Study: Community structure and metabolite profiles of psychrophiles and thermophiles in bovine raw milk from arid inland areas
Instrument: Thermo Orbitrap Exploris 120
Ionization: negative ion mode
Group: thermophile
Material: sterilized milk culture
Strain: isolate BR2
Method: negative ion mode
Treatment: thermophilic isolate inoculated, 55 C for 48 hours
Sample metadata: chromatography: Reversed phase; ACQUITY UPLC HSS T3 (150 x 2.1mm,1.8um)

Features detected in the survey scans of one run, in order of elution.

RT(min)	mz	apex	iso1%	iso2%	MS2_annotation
0.03	117.929	3.4e5	-	-
0.07	116.929	3.1e6	-	-
0.08	117.929	3.7e5	-	-
0.11	116.929	3.1e6	-	-
0.17	116.929	3.1e6	-	-
0.24	117.929	3.9e5	-	-
0.30	117.929	3.5e5	-	-
0.39	117.929	3.2e5	-	-
0.44	117.929	3.0e5	-	-
0.54	117.929	3.0e5	-	-
0.57	116.929	2.5e6	0	-
0.57	117.929	2.8e5	-	-
0.62	117.929	2.7e5	-	-
0.64	216.854	5.5e5	-	-
0.64	129.020	2.5e5	5	-	C5H5O4-
0.64	294.832	8.2e5	28	8
0.64	356.883	6.6e5	-	-
0.64	354.882	4.8e5	-	-
0.64	353.883	4.5e5	-	-
0.64	350.884	3.8e5	8	68
0.64	355.883	3.3e5	-	-
0.64	358.885	2.7e5	-	-
0.65	179.883	3.6e5	-	-
0.65	252.916	2.5e5	-	-
0.65	196.886	1.9e6	-	-
0.65	174.938	1.4e6	-	-
0.65	197.886	2.3e5	9	-
0.66	138.971	2.7e5	-	-
0.66	330.843	2.3e5	-	-
0.66	194.928	9.7e6	0	9
0.66	259.840	2.0e6	-	-
0.66	295.894	6.3e5	-	-
0.66	115.004	5.7e5	-	-
0.66	276.843	4.0e5	-	-
0.66	260.840	2.6e5	-	-
0.66	314.865	2.1e5	13	23
0.67	170.943	5.1e5	-	-	C2H3O5S2-
0.67	275.022	2.2e5	11	-
0.67	261.836	2.1e5	-	-
0.67	216.910	1.9e5	-	-
0.67	133.015	4.4e6	-	-
0.68	210.005	2.9e6	9	1	C8H4NO6-
0.68	112.004	5.0e5	5	-	C4H2NO3-
0.69	339.004	8.3e5	11	3
0.69	232.940	4.9e5	-	-
0.69	340.961	2.8e5	21	-
0.69	133.015	5.8e6	5	1
0.69	241.036	3.3e5	13	-	C10H9O7-
0.70	345.051	2.3e5	12	-
0.70	116.929	9.0e5	-	-
0.70	356.883	7.3e5	8	38
0.70	353.883	4.8e5	-	-
0.70	354.882	4.8e5	-	-
0.70	409.046	4.6e5	15	4	C14H17O12S-
0.70	350.884	4.3e5	6	67
0.70	355.883	2.9e5	-	-
0.70	216.854	2.6e5	-	-
0.70	236.989	2.6e5	-	-
0.71	194.906	4.3e6	-	-
0.71	272.884	7.2e5	-	-
0.71	195.906	6.9e5	7	3
0.71	439.056	5.8e5	19	3
0.71	192.912	2.1e5	-	-
0.71	196.904	2.0e5	-	-
0.71	165.020	2.1e5	9	-	C8H5O4-
0.72	299.082	4.4e5	11	-
0.72	213.880	2.1e5	-	-
0.72	191.057	3.7e6	8	1	C7H11O6-
0.72	265.094	2.1e6	11	1
0.72	135.030	1.9e6	5	3
0.72	301.070	1.6e6	10	34
0.72	164.840	1.1e6	-	-
0.72	281.089	1.0e6	11	-	C10H17O9-
0.72	162.843	9.7e5	-	-
0.72	335.055	8.8e5	14	31
0.72	237.062	7.3e5	10	35
0.72	258.993	7.2e5	7	-	C9H7O7S-
0.72	166.836	6.4e5	8	34
0.72	207.052	4.8e5	8	-
0.72	171.030	4.3e5	-	-
0.72	251.078	4.3e5	10	-
0.72	393.051	4.3e5	18	-
0.72	330.920	3.8e5	22	49
0.72	296.871	3.4e5	-	-
0.72	256.095	3.3e5	-	-
0.72	169.015	3.3e5	7	-
0.72	128.036	3.2e5	-	-
0.72	317.056	3.1e5	11	-
0.72	198.955	3.1e5	-	-
0.72	209.023	2.6e5	-	-
0.72	294.871	2.5e5	-	-
0.72	293.872	2.2e5	-	-
0.72	172.098	2.1e5	-	-
0.72	146.046	2.1e5	-	-
0.72	252.942	2.1e5	-	-
0.72	354.913	2.0e5	-	-
0.72	132.031	1.9e5	-	-
0.72	292.871	1.9e5	-	-
0.73	267.073	7.4e5	11	-
0.73	165.041	6.0e5	-	-
0.73	298.887	2.3e5	-	-
0.73	297.084	2.3e5	-	-
0.73	208.935	1.7e6	-	-
0.73	210.932	9.6e5	-	-
0.73	286.913	7.2e5	-	-
0.73	288.909	5.3e5	-	-
0.73	128.893	4.0e5	12	109
0.73	180.860	3.5e5	-	-
0.73	232.925	3.1e5	-	-
0.73	178.860	2.7e5	-	-
0.73	209.935	2.2e5	12	39
0.73	312.910	2.0e5	31	52
0.73	212.928	1.9e5	-	-
0.73	176.859	1.9e5	-	-
0.74	177.860	2.6e5	-	-
0.75	174.861	2.3e5	-	-
0.75	611.162	1.1e6	43	-
0.75	612.161	9.5e5	46	-
0.75	692.189	7.7e5	55	-
0.75	693.188	6.6e5	43	-
0.75	155.912	5.7e5	13	77
0.75	773.215	3.3e5	61	-
0.76	530.135	1.2e6	37	-
0.76	531.134	9.6e5	34	-
0.76	321.084	1.9e5	22	-
0.76	863.246	4.6e6	32	41
0.76	451.124	6.6e5	17	40
0.76	257.042	4.5e5	11	-	C9H9N2O7-
0.76	323.099	2.7e5	14	-
0.76	243.900	2.6e5	-	-
0.76	295.104	2.4e5	-	-
0.77	209.950	3.4e7	12	14
0.77	701.194	1.0e7	27	37
0.77	134.895	7.7e6	-	-
0.77	182.931	2.9e6	12	48
0.77	136.892	2.7e6	-	-
0.77	135.895	8.8e5	7	36
0.77	132.901	3.7e5	-	-
0.77	153.869	2.1e5	-	-
0.77	261.822	2.0e5	-	-
0.77	197.809	5.2e5	-	-
0.77	679.214	4.0e5	41	-
0.77	199.806	2.2e5	-	-
0.77	241.047	2.0e5	-	-
0.78	728.213	1.1e6	30	9
0.78	890.266	4.6e5	33	14
0.78	598.188	3.3e5	43	-
0.78	195.811	3.2e5	-	-
0.78	621.190	3.1e5	47	-
0.78	187.098	2.8e5	14	-
0.78	461.153	5.4e5	-	-	C16H29O15-
0.78	539.140	8.1e6	21	31
0.78	873.275	5.2e6	34	12
0.78	827.269	1.6e6	39	14
0.78	566.159	1.0e6	21	-
0.78	101.025	5.7e5	-	-
0.78	113.025	5.3e5	-	-
0.78	119.035	4.6e5	-	-
0.78	989.323	4.3e5	36	13
0.78	255.823	2.2e5	-	-
0.79	711.222	1.5e7	29	9
0.79	665.216	1.6e6	29	8
0.79	116.929	2.6e5	-	-
0.80	549.169	1.4e7	20	6
0.80	503.163	2.2e6	20	7
0.80	453.093	2.5e5	-	-
0.80	881.256	2.2e5	43	44
0.80	349.092	5.2e5	16	29
0.80	313.115	2.5e5	-	-
0.80	469.023	2.3e5	-	-
0.80	373.082	2.3e5	-	-
0.80	275.055	2.3e5	-	-
0.80	243.056	2.2e5	-	-
0.80	341.896	2.1e5	-	-
0.80	110.976	1.9e5	-	-
0.80	303.922	1.9e5	-	-
0.81	377.086	2.7e7	14	33
0.81	387.115	1.9e7	15	4
0.81	341.110	6.5e6	14	3
0.81	225.062	5.1e6	8	2
0.81	113.025	2.4e6	5	-
0.81	101.025	1.6e6	7	-
0.81	119.035	1.4e6	5	-
0.81	423.061	1.4e6	18	-	C15H19O12S-
0.81	719.205	9.4e5	28	38
0.81	245.044	6.3e5	-	-
0.81	149.046	5.2e5	-	-
0.81	459.046	5.2e5	25	-
0.81	156.964	4.0e5	-	-
0.81	247.041	2.3e5	-	-
0.81	253.094	1.9e5	-	-
0.81	215.033	4.1e7	6	33
0.81	179.057	1.5e7	7	1
0.81	161.046	2.3e6	-	-
0.81	278.982	1.5e6	16	-
0.81	143.035	1.4e6	8	-
0.81	347.076	8.8e5	14	40
0.81	126.905	5.4e5	-	-
0.81	845.280	5.3e5	34	-
0.81	289.070	5.0e5	16	37
